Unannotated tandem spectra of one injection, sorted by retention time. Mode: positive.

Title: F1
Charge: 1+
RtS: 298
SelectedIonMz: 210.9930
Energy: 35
mass: [81.070, 55.054, 67.054, 95.085, 43.018, 109.101, 50.020, 59.060, 81.045, 83.085, 67.061, 77.904, 59.049, 42.034, 115.147, 44.035]
I: [100, 99, 88, 64, 49, 48, 47, 46, 42, 42, 41, 36, 35, 34, 32, 31]

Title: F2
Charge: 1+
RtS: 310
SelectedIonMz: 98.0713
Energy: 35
mass: [42.034, 70.048, 98.071, 56.049, 41.038, 56.973, 70.065, 56.955, 92.064]
I: [100, 73, 67, 50, 41, 41, 38, 37, 36]

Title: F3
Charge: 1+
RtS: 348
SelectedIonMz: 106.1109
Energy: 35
mass: [106.111, 60.081, 44.049, 61.084, 47.037, 88.988, 78.895, 58.065, 104.063]
I: [100, 84, 45, 39, 34, 28, 25, 25, 23]

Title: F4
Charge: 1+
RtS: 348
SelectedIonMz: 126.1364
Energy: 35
mass: [62.088, 69.033, 81.044, 41.039, 58.065, 109.076, 71.891, 110.079, 96.068, 108.117]
I: [100, 89, 77, 43, 36, 29, 28, 26, 26, 25]

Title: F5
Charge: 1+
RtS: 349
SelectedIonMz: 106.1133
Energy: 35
mass: [60.081, 106.111, 94.059, 51.043, 91.925]
I: [100, 95, 51, 50, 50]

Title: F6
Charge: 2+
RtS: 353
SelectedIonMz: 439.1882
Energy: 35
mass: [351.172, 342.167, 351.673, 308.135, 127.035, 342.668, 308.637, 188.592, 439.189, 374.946, 273.619, 314.135, 175.584, 194.591, 392.207, 149.609, 350.947, 546.231]
I: [100, 51, 36, 34, 27, 13, 12, 9, 8, 8, 7, 6, 6, 5, 5, 5, 5, 4]

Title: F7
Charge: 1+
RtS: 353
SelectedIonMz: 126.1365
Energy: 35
mass: [81.044, 62.088, 69.033, 41.038, 61.092, 59.068]
I: [100, 96, 87, 57, 33, 26]

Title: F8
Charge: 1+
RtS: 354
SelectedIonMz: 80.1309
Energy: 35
mass: [62.088, 60.075, 44.046, 66.936, 50.913, 67.972]
I: [100, 34, 32, 18, 17, 16]

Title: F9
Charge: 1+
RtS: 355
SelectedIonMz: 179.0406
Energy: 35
mass: [120.080, 73.028, 56.913, 128.001, 172.048, 48.938, 75.978]
I: [100, 95, 58, 55, 54, 51, 51]

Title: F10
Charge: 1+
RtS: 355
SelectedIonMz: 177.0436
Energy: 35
mass: [134.096, 45.033, 44.049, 107.945, 50.902, 62.932, 120.907, 100.928, 167.844, 170.832]
I: [100, 56, 49, 44, 43, 43, 43, 43, 42, 42]

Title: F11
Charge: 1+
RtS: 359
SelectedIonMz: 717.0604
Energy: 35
mass: [179.040, 287.044, 181.037, 285.047, 177.043, 289.041, 340.047, 342.044, 71.037, 338.050, 73.034, 283.050, 183.034, 88.063, 291.038, 344.041, 90.060, 234.040]
I: [100, 75, 57, 46, 41, 35, 22, 17, 12, 8, 8, 7, 7, 5, 5, 4, 4, 4]

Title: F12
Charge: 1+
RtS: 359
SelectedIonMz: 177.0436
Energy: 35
mass: [86.327, 89.699, 78.720, 153.600, 85.824, 45.486, 61.605, 116.045, 50.681, 63.038]
I: [100, 99, 92, 87, 85, 84, 81, 77, 77, 73]

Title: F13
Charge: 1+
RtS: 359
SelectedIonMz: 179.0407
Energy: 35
mass: [73.028, 96.548, 59.762, 62.370, 73.054, 77.500, 172.669, 61.247, 62.670, 69.586, 41.054]
I: [100, 71, 64, 63, 61, 57, 56, 54, 53, 52, 51]

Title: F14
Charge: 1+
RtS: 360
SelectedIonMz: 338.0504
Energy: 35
mass: [71.037, 56.965, 114.895, 66.031, 64.982, 132.930, 50.056]
I: [100, 92, 74, 72, 71, 71, 70]

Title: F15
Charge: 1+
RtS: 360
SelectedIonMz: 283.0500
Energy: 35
mass: [67.894, 49.924, 56.068, 155.087, 67.896, 258.308, 110.960, 66.994]
I: [100, 91, 88, 87, 85, 80, 75, 74]

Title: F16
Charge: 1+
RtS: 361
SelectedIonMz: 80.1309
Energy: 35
mass: [62.098, 80.131, 62.088, 60.074, 45.187, 61.638, 64.520, 47.310, 41.881]
I: [100, 96, 52, 27, 16, 15, 14, 13, 13]

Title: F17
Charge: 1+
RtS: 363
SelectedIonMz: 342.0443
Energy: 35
mass: [207.128, 231.246, 173.877, 303.970, 54.054]
I: [100, 100, 95, 86, 77]

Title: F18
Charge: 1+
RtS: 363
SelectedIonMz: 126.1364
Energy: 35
mass: [81.044, 62.089, 69.033, 41.038, 65.013, 49.008]
I: [100, 78, 70, 53, 37, 37]

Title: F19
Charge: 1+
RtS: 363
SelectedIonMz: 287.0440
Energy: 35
mass: [178.286, 178.295, 50.725, 59.133, 123.668, 198.578, 188.386, 56.771, 104.435, 185.199, 268.086, 75.883, 142.351, 51.502, 126.191, 48.891]
I: [100, 22, 17, 11, 10, 10, 10, 10, 10, 9, 9, 9, 9, 9, 9, 9]

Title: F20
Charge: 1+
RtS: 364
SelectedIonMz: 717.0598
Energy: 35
mass: [179.040, 287.044, 181.037, 177.043, 285.047, 289.041, 340.047, 342.044, 71.037, 338.049, 183.034, 73.034, 283.050, 344.040, 291.038]
I: [100, 62, 59, 44, 41, 32, 26, 19, 10, 8, 7, 7, 7, 5, 5]

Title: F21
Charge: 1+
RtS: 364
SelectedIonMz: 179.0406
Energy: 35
mass: [73.028, 48.956, 102.056, 170.827, 60.027, 145.169, 130.872]
I: [100, 59, 58, 58, 57, 56, 51]

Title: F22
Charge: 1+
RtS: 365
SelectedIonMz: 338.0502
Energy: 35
mass: [71.037, 53.970, 75.970, 61.084, 56.985]
I: [100, 76, 71, 69, 65]

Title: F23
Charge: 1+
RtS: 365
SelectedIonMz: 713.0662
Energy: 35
mass: [179.040, 177.043, 285.047, 338.050, 287.044, 340.047, 283.049, 181.037, 71.037, 336.053, 232.043, 289.041, 339.049]
I: [100, 90, 65, 41, 32, 30, 29, 20, 12, 8, 5, 5, 5]

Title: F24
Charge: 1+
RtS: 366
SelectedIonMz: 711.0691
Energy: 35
mass: [177.043, 179.040, 285.046, 283.049, 338.050, 287.044, 336.053, 71.037, 340.046, 181.037, 88.063, 232.043]
I: [100, 66, 65, 49, 33, 15, 14, 13, 8, 8, 6, 5]

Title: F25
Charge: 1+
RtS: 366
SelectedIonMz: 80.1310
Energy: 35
mass: [62.088, 44.046, 60.074, 42.049, 48.913, 53.038, 60.076, 54.081, 54.046]
I: [100, 36, 29, 17, 17, 16, 14, 14, 13]

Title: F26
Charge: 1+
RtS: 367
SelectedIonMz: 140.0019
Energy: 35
mass: [57.934, 98.984, 83.060, 42.034, 107.062, 52.081, 48.966, 91.058, 83.882, 106.856, 54.924]
I: [100, 80, 55, 47, 47, 41, 39, 36, 35, 35, 34]

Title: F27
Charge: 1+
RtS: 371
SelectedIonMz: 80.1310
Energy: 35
mass: [62.088, 44.046, 60.074, 49.019]
I: [100, 28, 21, 10]

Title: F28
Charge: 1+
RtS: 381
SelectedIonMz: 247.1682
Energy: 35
mass: [124.087]
I: [100]

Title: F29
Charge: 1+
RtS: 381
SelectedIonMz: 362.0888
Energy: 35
mass: [59.060]
I: [100]

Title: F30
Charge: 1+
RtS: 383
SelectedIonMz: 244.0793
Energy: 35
mass: [244.079, 83.085, 55.054, 216.142, 150.157]
I: [100, 69, 50, 47, 43]

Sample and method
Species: Homo sapiens
Mass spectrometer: Thermo Orbitrap Fusion Lumos Tribrid
Study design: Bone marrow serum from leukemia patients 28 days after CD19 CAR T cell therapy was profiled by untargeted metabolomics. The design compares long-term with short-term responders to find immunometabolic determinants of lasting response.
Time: day 28 after CAR T infusion
Clinical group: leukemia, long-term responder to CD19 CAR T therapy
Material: bone marrow serum
Method: HILIC positive
Treatment: CD19 CAR T cell therapy
Project: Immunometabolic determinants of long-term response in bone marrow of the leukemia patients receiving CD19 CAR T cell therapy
